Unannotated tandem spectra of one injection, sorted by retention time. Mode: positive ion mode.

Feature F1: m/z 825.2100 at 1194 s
intense (above 25% of base peak) at m/z 413.702, 613.320, 654.399, 679.557, 697.592, 705.313, 727.240, 747.068, 748.664, 763.400, 780.871, 781.593, 792.755, 793.422, 795.848, 806.711, 807.717, 811.028.

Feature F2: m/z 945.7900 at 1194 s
intense (above 25% of base peak) at m/z 617.268, 725.133, 773.314, 775.669, 829.265, 864.674, 868.812, 869.546, 884.891, 887.760, 901.566, 913.110, 913.811, 914.657, 919.626, 920.710, 927.332, 933.032.

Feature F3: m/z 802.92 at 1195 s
intense (above 25% of base peak) at m/z 726.436, 739.738, 742.709, 745.514, 771.356, 784.411, 785.618, 791.543.
moderate (5-25%) at m/z 505.401, 590.776, 648.036, 659.418, 673.769, 675.572, 743.893, 753.438, 763.331, 765.711.

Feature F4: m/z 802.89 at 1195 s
intense (above 25% of base peak) at m/z 589.936, 597.368, 675.354, 678.889, 707.057, 744.578, 770.487, 771.433, 780.350, 784.622, 785.475, 786.844.
moderate (5-25%) at m/z 425.197, 548.469, 657.826, 701.557, 759.458, 766.482.

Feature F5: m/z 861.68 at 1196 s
intense (above 25% of base peak) at m/z 649.337, 733.376, 745.387, 798.033, 803.785, 818.059, 819.050, 821.626, 829.502, 830.469, 843.564.
moderate (5-25%) at m/z 567.339, 717.528, 750.577, 785.758, 801.128, 802.136, 840.230.

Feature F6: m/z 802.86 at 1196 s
intense (above 25% of base peak) at m/z 588.451, 669.354, 758.394, 759.402, 770.403, 771.345, 784.415, 785.629.
moderate (5-25%) at m/z 423.339, 590.464, 651.576, 675.659, 728.384, 730.645, 742.797, 745.521, 766.220, 795.363.

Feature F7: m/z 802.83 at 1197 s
intense (above 25% of base peak) at m/z 423.455, 613.575, 640.886, 647.370, 674.651, 675.552, 683.306, 743.474, 757.186, 758.348, 759.483, 764.455, 766.245, 770.422, 771.578, 773.524, 784.408, 785.243.

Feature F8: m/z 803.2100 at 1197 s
intense (above 25% of base peak) at m/z 412.472, 589.403, 675.580, 739.551, 743.592, 745.569, 758.554, 759.242, 770.523, 771.520, 779.397, 784.466, 785.462.
moderate (5-25%) at m/z 627.394, 632.236, 671.596, 729.707, 792.558.

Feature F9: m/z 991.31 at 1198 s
intense (above 25% of base peak) at m/z 655.582, 863.564, 868.039, 905.711, 952.760, 958.533, 959.423, 972.841, 973.727, 975.291, 978.339, 981.609, 982.349.
moderate (5-25%) at m/z 595.453, 861.223, 876.428, 904.478, 954.077.

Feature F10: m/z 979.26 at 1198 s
intense (above 25% of base peak) at m/z 553.286, 765.152, 847.867, 851.550, 890.469, 901.518, 911.575, 935.075, 938.559, 940.626, 946.531, 947.513, 956.236, 958.660, 960.628, 962.226, 962.858, 970.263.

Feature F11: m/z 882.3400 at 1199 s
intense (above 25% of base peak) at m/z 505.610, 621.289, 660.338, 669.950, 740.216, 795.364, 805.990, 817.905, 818.570, 819.258, 843.534, 844.380, 846.584, 849.523, 850.318, 863.758, 864.681, 866.116.

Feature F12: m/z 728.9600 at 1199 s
intense (above 25% of base peak) at m/z 664.989, 685.254, 690.360, 696.545, 697.438, 710.499.
moderate (5-25%) at m/z 517.284, 600.931, 667.524, 670.868, 686.160, 692.492, 693.402, 707.548, 711.477, 712.731, 718.179, 720.201.

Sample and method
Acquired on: LTQ XL
Run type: blank
Method: LTQ XL
Study: SIO Pierwater Marine DOM extract by PPL Resin
Tags: Marine DOM
Repository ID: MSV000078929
